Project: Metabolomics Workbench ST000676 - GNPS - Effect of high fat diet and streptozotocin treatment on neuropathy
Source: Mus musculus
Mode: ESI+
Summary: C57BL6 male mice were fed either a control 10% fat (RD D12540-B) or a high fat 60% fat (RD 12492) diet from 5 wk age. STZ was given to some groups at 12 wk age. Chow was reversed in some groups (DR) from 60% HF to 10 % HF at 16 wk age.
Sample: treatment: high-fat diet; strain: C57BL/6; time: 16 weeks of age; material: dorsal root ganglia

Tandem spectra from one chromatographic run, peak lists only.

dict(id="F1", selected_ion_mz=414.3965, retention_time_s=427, ms2=[(58.068, 43), (338.378, 999), (396.445, 58), (414.394, 530)])

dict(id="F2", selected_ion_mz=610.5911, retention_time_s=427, ms2=[(59.062, 158), (252.265, 11), (264.268, 75), (311.257, 14), (312.261, 26), (313.268, 21), (328.316, 9), (337.281, 10), (338.278, 22), (339.280, 17), (534.528, 38), (552.535, 16), (562.557, 14), (574.558, 41), (575.497, 67), (592.570, 131), (593.495, 14), (608.662, 9), (610.590, 999)])

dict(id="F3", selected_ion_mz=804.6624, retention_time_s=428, ms2=[(184.073, 137), (703.548, 45), (746.609, 999), (804.655, 272)])

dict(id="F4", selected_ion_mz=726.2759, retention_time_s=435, ms2=[(121.100, 48), (308.277, 152), (335.265, 278), (337.271, 306), (339.284, 999), (339.312, 280), (364.251, 124), (388.266, 705), (388.277, 356), (390.277, 129), (462.302, 140), (585.524, 945), (585.548, 140), (587.529, 105)])

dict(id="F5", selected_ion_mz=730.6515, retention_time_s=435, ms2=[(293.303, 42), (339.291, 681), (340.295, 999), (341.297, 654), (390.279, 365), (391.282, 600), (392.285, 369), (463.301, 82), (464.306, 78), (587.539, 70), (588.545, 101), (589.550, 717), (712.558, 96)])

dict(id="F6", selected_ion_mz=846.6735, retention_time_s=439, ms2=[(184.073, 101), (788.618, 999), (846.664, 283)])

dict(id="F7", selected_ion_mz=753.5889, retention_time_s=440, ms2=[(203.180, 55), (269.225, 40), (294.317, 49), (295.318, 45), (307.301, 47), (361.274, 895), (362.278, 999), (392.293, 654), (393.295, 601), (484.284, 78), (485.285, 77), (611.546, 56), (612.545, 690), (735.558, 96)])

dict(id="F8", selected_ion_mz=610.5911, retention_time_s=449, ms2=[(264.269, 85), (311.259, 584), (339.292, 680), (355.073, 43), (575.506, 999), (593.517, 121)])

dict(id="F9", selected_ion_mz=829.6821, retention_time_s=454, ms2=[(184.073, 142), (262.255, 27), (614.592, 113), (632.599, 154), (649.625, 45), (665.630, 19), (667.640, 48), (794.650, 434), (812.666, 209), (829.672, 999)])

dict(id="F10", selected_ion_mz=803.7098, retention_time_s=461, ms2=[(184.073, 52), (264.268, 55), (265.272, 70), (603.593, 86), (604.594, 87), (605.593, 219), (606.555, 72), (621.603, 89), (622.603, 107), (623.603, 252), (641.625, 58), (785.662, 999)])

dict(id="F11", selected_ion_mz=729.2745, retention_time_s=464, ms2=[(292.297, 40), (338.270, 52), (339.291, 999), (340.293, 668), (390.278, 396), (391.284, 245), (392.289, 378), (444.282, 117), (462.312, 91), (463.308, 56), (588.539, 444), (589.554, 232), (589.576, 69), (669.461, 96), (711.594, 104), (712.549, 79), (712.577, 76)])

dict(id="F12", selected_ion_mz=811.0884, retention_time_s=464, ms2=[(184.073, 70), (264.268, 130), (265.276, 118), (618.612, 42), (627.594, 49), (629.605, 111), (630.612, 999), (631.634, 72), (648.631, 743), (649.631, 86), (751.584, 113)])
